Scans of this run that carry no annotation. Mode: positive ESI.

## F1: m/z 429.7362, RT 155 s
110.0708; 85 / 116.0706; 46 / 127.0854; 34 / 129.1008; 89 / 131.1173; 60 / 136.0753; 100 / 152.1075; 49 / 155.0803; 36 / 158.0930; 37 / 167.0770; 40 / 169.1327; 42 / 173.0885; 69 / 175.1173; 76 / 186.1208; 35 / 195.0787; 49 / 201.0835; 42 / 215.1391; 64 / 241.0831; 45 / 243.1323; 39 / 269.1235; 40 / 304.1572; 39 / 329.1507; 80

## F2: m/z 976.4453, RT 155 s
126.0492; 6 / 255.1444; 6 / 259.0897; 6 / 272.1702; 8 / 319.1655; 9 / 343.2056; 18 / 353.3016; 6 / 367.1563; 7 / 403.2184; 6 / 462.1434; 7 / 496.1797; 6 / 500.2934; 6 / 691.8611; 6 / 752.3722; 6 / 779.3367; 8 / 789.8281; 6 / 794.3740; 6 / 811.6788; 6 / 895.5953; 6 / 898.4206; 7 / 974.5230; 6 / 976.4437; 100

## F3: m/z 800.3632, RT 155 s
102.0524; 17 / 141.1034; 17 / 169.0971; 20 / 183.1126; 17 / 201.1231; 66 / 202.1234; 14 / 204.0957; 23 / 211.1071; 19 / 229.1177; 100 / 259.0916; 30 / 284.1257; 15 / 301.1492; 65 / 302.1567; 15 / 310.1730; 27 / 328.1898; 28 / 358.1669; 15 / 439.2171; 17 / 457.2229; 20 / 568.2578; 13 / 586.2712; 16 / 700.3278; 18 / 797.3493; 15

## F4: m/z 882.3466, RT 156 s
199.1086; 9 / 207.1127; 16 / 227.1023; 36 / 235.1073; 13 / 284.1218; 21 / 353.1454; 10 / 371.1542; 18 / 399.1495; 14 / 407.1559; 11 / 458.1873; 16 / 476.1974; 100 / 477.2032; 22 / 478.2054; 8 / 543.2025; 14 / 592.2326; 8 / 633.2491; 13 / 648.2503; 13 / 690.2693; 17 / 777.3047; 17 / 778.3116; 8 / 864.3362; 12 / 882.3447; 76

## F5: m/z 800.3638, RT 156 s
133.0608; 13 / 169.0997; 11 / 183.1099; 20 / 201.0870; 11 / 201.1225; 100 / 202.1257; 19 / 211.1057; 13 / 229.1170; 99 / 230.1183; 15 / 259.0901; 27 / 301.1491; 85 / 302.1517; 22 / 310.1782; 20 / 312.1178; 13 / 328.1895; 25 / 330.1365; 10 / 358.1592; 28 / 457.2278; 12 / 700.3365; 16 / 701.3413; 10 / 798.3376; 13 / 800.3561; 16

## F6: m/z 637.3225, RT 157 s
120.0787; 19 / 129.1029; 26 / 131.0829; 30 / 141.1038; 33 / 147.1161; 37 / 155.0794; 27 / 159.0757; 100 / 186.1228; 31 / 198.0841; 36 / 204.0998; 20 / 224.1031; 21 / 226.1170; 30 / 230.1109; 48 / 240.1321; 42 / 242.1114; 32 / 283.1733; 25 / 366.1757; 29 / 384.1906; 45 / 385.1830; 21 / 422.2296; 44 / 552.2776; 22 / 560.9553; 22

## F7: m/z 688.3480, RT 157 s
102.0542; 12 / 129.0994; 17 / 171.0760; 14 / 215.1361; 15 / 217.0845; 15 / 218.1496; 35 / 229.0812; 35 / 229.1198; 14 / 230.0897; 14 / 245.0761; 49 / 246.0837; 17 / 300.1166; 16 / 301.1828; 12 / 331.2326; 11 / 358.1236; 54 / 359.1212; 14 / 461.1430; 12 / 471.2014; 42 / 472.2085; 11 / 575.2984; 11 / 685.2983; 11 / 688.3488; 100

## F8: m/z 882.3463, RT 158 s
199.1073; 12 / 207.1134; 14 / 227.1025; 25 / 235.1092; 10 / 284.1234; 17 / 353.1445; 9 / 371.1564; 19 / 399.1521; 6 / 407.1560; 14 / 440.1784; 7 / 456.1733; 7 / 458.1879; 16 / 476.1970; 100 / 477.2021; 22 / 504.1962; 6 / 591.2198; 11 / 633.2496; 16 / 648.2457; 10 / 690.2672; 6 / 777.3011; 19 / 778.3083; 6 / 882.3436; 87

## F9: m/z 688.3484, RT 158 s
102.0557; 11 / 129.1009; 13 / 136.0748; 10 / 185.0917; 10 / 199.1057; 11 / 201.1152; 10 / 211.1070; 11 / 217.0813; 15 / 218.1487; 25 / 219.1587; 10 / 229.0823; 46 / 240.1384; 10 / 241.0835; 11 / 245.0762; 56 / 300.1140; 11 / 358.1246; 43 / 359.1259; 12 / 374.1589; 11 / 443.2242; 16 / 445.1782; 10 / 453.2155; 11 / 688.3471; 100

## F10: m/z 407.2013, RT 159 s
110.0713; 100 / 116.0682; 38 / 120.0804; 45 / 129.1019; 97 / 130.0642; 46 / 130.0869; 55 / 136.0761; 78 / 141.0671; 43 / 141.0989; 47 / 144.0794; 40 / 147.1093; 39 / 148.0563; 35 / 156.0761; 42 / 157.0640; 39 / 157.0944; 50 / 159.0904; 84 / 170.0637; 35 / 175.1187; 41 / 201.1204; 42 / 204.0980; 36 / 212.1224; 42 / 321.1518; 33

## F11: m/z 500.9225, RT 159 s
114.0906; 36 / 115.0886; 33 / 129.1009; 34 / 135.0680; 20 / 136.0742; 72 / 155.0826; 25 / 158.0930; 22 / 159.1128; 100 / 175.1191; 39 / 187.1054; 27 / 197.1262; 25 / 201.1202; 23 / 206.0825; 21 / 230.1112; 21 / 251.1025; 81 / 252.1049; 27 / 255.1427; 44 / 268.1378; 47 / 327.1743; 20 / 359.2048; 23 / 488.2304; 22 / 490.2485; 50

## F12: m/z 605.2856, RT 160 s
129.1015; 100 / 136.0746; 65 / 155.0802; 74 / 175.1184; 35 / 185.1648; 28 / 201.1239; 61 / 209.0886; 43 / 217.1116; 26 / 226.1192; 57 / 228.0957; 26 / 243.1422; 38 / 260.1951; 27 / 326.1617; 28 / 328.1129; 47 / 339.1621; 27 / 429.2447; 29 / 483.2329; 35 / 491.7343; 49 / 499.7842; 29 / 597.2750; 28 / 603.3289; 39 / 605.2859; 69

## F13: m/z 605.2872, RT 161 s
104.0552; 23 / 129.1047; 42 / 130.0852; 24 / 136.0756; 28 / 157.1026; 19 / 172.1077; 20 / 175.1166; 35 / 185.0911; 23 / 209.0919; 37 / 226.1184; 100 / 227.1178; 22 / 308.1207; 20 / 328.1175; 20 / 377.1950; 21 / 413.2114; 23 / 485.7193; 20 / 549.2695; 20 / 588.2685; 20 / 596.2955; 20 / 596.7754; 28 / 603.3447; 46 / 605.2833; 41

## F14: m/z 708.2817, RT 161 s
187.0720; 14 / 199.1089; 18 / 205.0810; 7 / 207.1115; 27 / 227.1017; 41 / 228.1029; 7 / 235.1071; 15 / 270.1041; 7 / 274.1216; 8 / 302.1330; 100 / 303.1404; 15 / 304.1355; 7 / 310.1452; 7 / 320.1223; 7 / 342.1419; 7 / 407.1553; 12 / 417.1587; 11 / 474.1906; 7 / 504.2061; 10 / 633.2458; 10 / 706.3278; 8 / 708.2819; 29

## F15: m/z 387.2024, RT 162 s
104.0523; 40 / 110.0707; 74 / 127.0864; 92 / 129.1016; 35 / 130.0832; 56 / 141.1024; 56 / 143.0814; 35 / 147.1100; 44 / 155.0812; 82 / 157.1310; 62 / 158.0897; 97 / 169.0974; 39 / 173.1247; 41 / 175.1178; 100 / 187.1057; 38 / 212.0998; 48 / 234.1453; 48 / 269.1243; 40 / 311.1279; 35 / 315.1640; 35 / 322.1933; 48 / 346.1076; 41

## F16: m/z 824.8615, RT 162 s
129.1011; 33 / 185.0930; 47 / 213.0853; 100 / 214.0861; 23 / 215.1163; 27 / 217.0810; 24 / 231.0944; 41 / 269.1498; 25 / 308.1608; 29 / 326.1735; 45 / 344.1517; 31 / 378.1438; 32 / 475.1513; 29 / 506.2539; 36 / 507.2415; 24 / 607.3024; 42 / 673.2554; 26 / 769.3406; 25 / 815.8484; 28 / 816.3508; 26 / 822.3746; 41 / 824.8535; 65

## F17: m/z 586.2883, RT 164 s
110.0711; 100 / 129.1013; 21 / 130.0864; 22 / 147.1139; 26 / 155.0921; 35 / 175.1139; 18 / 185.0546; 17 / 185.1675; 33 / 189.0647; 16 / 213.1563; 21 / 239.1526; 22 / 246.0857; 18 / 249.0937; 38 / 257.1605; 19 / 258.1099; 17 / 266.1221; 46 / 280.1292; 18 / 285.1523; 18 / 288.1380; 16 / 324.1770; 17 / 520.2514; 27 / 586.2881; 19

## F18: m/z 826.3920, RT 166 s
169.0949; 24 / 187.1067; 29 / 201.0824; 8 / 240.1329; 52 / 241.0794; 16 / 241.1407; 16 / 258.1444; 20 / 259.0906; 21 / 260.0960; 11 / 302.1335; 9 / 311.1673; 9 / 312.1209; 10 / 330.1296; 100 / 331.1342; 19 / 401.1649; 83 / 402.1673; 17 / 403.1671; 12 / 426.2346; 43 / 427.2413; 15 / 498.2180; 12 / 569.2510; 23 / 640.2943; 23

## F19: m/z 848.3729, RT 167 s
129.1041; 3 / 136.0739; 3 / 174.0574; 3 / 243.1321; 3 / 248.1298; 3 / 302.1609; 3 / 427.2327; 3 / 444.7263; 3 / 459.1865; 3 / 460.2202; 3 / 498.2256; 4 / 543.2388; 3 / 569.2554; 3 / 590.2907; 6 / 591.2982; 4 / 640.2728; 3 / 659.4687; 3 / 777.3368; 7 / 834.3478; 3 / 845.4540; 3 / 846.3500; 3 / 848.3719; 100

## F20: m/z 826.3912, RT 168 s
102.0548; 11 / 169.0961; 38 / 187.1087; 31 / 188.1094; 7 / 199.0724; 7 / 240.1331; 67 / 258.1459; 19 / 259.0913; 32 / 311.1679; 15 / 326.1682; 8 / 330.1289; 80 / 331.1283; 18 / 383.1624; 7 / 401.1656; 100 / 402.1720; 25 / 426.2353; 54 / 427.2403; 9 / 498.2159; 20 / 569.2571; 35 / 570.2649; 9 / 640.2861; 27 / 823.4393; 8

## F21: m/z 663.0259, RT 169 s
102.0551; 26 / 129.1019; 17 / 130.0485; 30 / 141.1014; 34 / 169.0967; 71 / 240.1337; 100 / 241.0816; 76 / 241.1357; 22 / 259.0924; 69 / 283.1746; 16 / 302.1318; 21 / 311.1704; 32 / 312.1749; 18 / 330.1297; 82 / 382.2070; 23 / 395.1916; 17 / 401.1647; 21 / 443.2992; 21 / 479.2589; 31 / 519.3165; 20 / 523.2863; 20 / 594.3203; 21

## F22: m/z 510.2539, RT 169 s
110.0702; 69 / 129.1017; 100 / 130.0844; 39 / 136.0741; 46 / 147.1118; 48 / 156.0765; 45 / 157.0603; 51 / 159.0752; 51 / 173.1238; 36 / 175.0707; 54 / 175.1194; 57 / 182.0778; 56 / 183.1114; 40 / 189.0849; 51 / 201.1248; 40 / 203.0655; 89 / 214.0846; 38 / 260.0848; 54 / 300.1213; 40 / 328.1414; 36 / 356.1470; 37 / 388.1536; 34

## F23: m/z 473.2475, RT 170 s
110.0717; 100 / 120.0776; 37 / 129.0660; 33 / 129.1021; 82 / 136.0737; 59 / 143.1199; 33 / 158.0899; 54 / 161.0866; 36 / 172.0806; 39 / 175.1176; 37 / 187.1062; 38 / 197.1262; 69 / 198.1249; 33 / 213.0860; 34 / 215.1364; 72 / 217.0815; 54 / 226.1503; 46 / 243.1319; 38 / 244.1662; 66 / 246.1541; 38 / 373.2550; 33 / 374.2097; 36

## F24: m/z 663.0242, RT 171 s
102.0549; 15 / 110.0679; 13 / 141.1014; 19 / 169.0959; 59 / 197.1258; 13 / 240.1337; 58 / 241.0824; 40 / 259.0910; 38 / 260.0943; 18 / 283.1766; 15 / 302.1400; 13 / 311.1723; 41 / 329.1922; 14 / 330.1270; 100 / 331.1303; 23 / 382.2119; 14 / 401.1660; 18 / 426.2422; 14 / 443.2984; 16 / 518.8091; 19 / 550.2915; 14 / 576.3088; 13

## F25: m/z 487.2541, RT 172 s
102.0565; 39 / 104.0532; 56 / 110.0715; 32 / 129.1014; 100 / 136.0757; 21 / 146.0631; 87 / 147.1124; 21 / 155.0823; 30 / 173.0912; 26 / 174.0582; 60 / 175.1169; 20 / 199.1079; 34 / 201.0860; 34 / 227.1017; 37 / 240.1324; 34 / 258.1466; 19 / 275.2049; 61 / 303.1000; 51 / 355.1935; 21 / 404.2500; 21 / 465.2820; 20 / 487.2495; 21

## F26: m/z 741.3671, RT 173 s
110.0709; 22 / 120.0775; 18 / 136.0746; 20 / 155.0927; 37 / 187.0715; 25 / 226.1596; 18 / 249.0938; 31 / 266.1233; 50 / 285.1532; 34 / 287.1303; 18 / 323.1454; 20 / 394.2199; 27 / 405.2068; 22 / 422.2111; 45 / 459.1958; 18 / 515.2898; 21 / 541.3116; 20 / 553.2609; 34 / 554.2465; 21 / 739.3473; 25 / 739.3672; 20 / 741.3674; 100

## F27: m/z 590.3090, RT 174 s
102.0545; 30 / 110.0713; 31 / 120.0800; 40 / 129.0669; 45 / 129.1010; 100 / 130.0915; 34 / 171.1092; 29 / 185.0970; 41 / 187.1421; 34 / 198.1224; 34 / 201.1264; 36 / 203.1016; 36 / 209.0954; 33 / 217.0807; 40 / 226.1120; 35 / 231.0971; 50 / 240.1361; 38 / 247.1063; 28 / 258.1402; 28 / 265.1221; 37 / 327.1795; 31 / 359.1576; 29

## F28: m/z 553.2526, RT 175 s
129.1015; 83 / 136.0701; 53 / 140.0666; 59 / 141.0686; 53 / 169.0929; 54 / 169.1318; 69 / 171.0736; 69 / 173.1258; 53 / 175.0684; 81 / 175.1160; 100 / 181.0930; 53 / 184.0758; 62 / 185.0938; 53 / 187.1073; 97 / 199.0720; 76 / 201.1228; 89 / 255.1437; 63 / 256.1350; 60 / 272.1711; 87 / 300.1508; 54 / 454.2676; 56 / 490.2574; 60

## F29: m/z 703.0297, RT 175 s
155.0830; 22 / 157.1318; 74 / 175.1171; 22 / 185.0925; 23 / 185.1272; 42 / 199.1005; 23 / 215.1366; 38 / 230.1084; 25 / 240.0967; 23 / 259.0894; 33 / 288.1982; 22 / 305.6821; 24 / 341.1872; 21 / 382.1802; 23 / 442.2669; 100 / 443.2723; 38 / 525.2559; 24 / 569.2658; 26 / 585.2889; 23 / 610.3516; 56 / 700.4586; 50 / 701.4510; 40

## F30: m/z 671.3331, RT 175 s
120.0806; 77 / 169.1339; 43 / 171.0738; 55 / 171.1099; 77 / 183.1451; 47 / 186.0874; 66 / 201.1234; 36 / 205.0934; 37 / 211.1477; 51 / 226.0783; 44 / 239.1158; 39 / 242.1480; 46 / 288.1288; 49 / 300.1912; 51 / 305.1615; 55 / 312.1661; 53 / 329.1936; 51 / 518.2271; 36 / 571.2889; 100 / 572.2967; 36 / 662.3332; 39 / 671.3360; 43

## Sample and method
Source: Mus musculus
MS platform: maXis
Preparation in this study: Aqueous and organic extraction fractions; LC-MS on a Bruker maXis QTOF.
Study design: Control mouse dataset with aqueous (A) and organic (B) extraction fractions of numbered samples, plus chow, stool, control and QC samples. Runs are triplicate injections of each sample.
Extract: aqueous
Study: Mouse dataset
Keywords: Mouse
Accession: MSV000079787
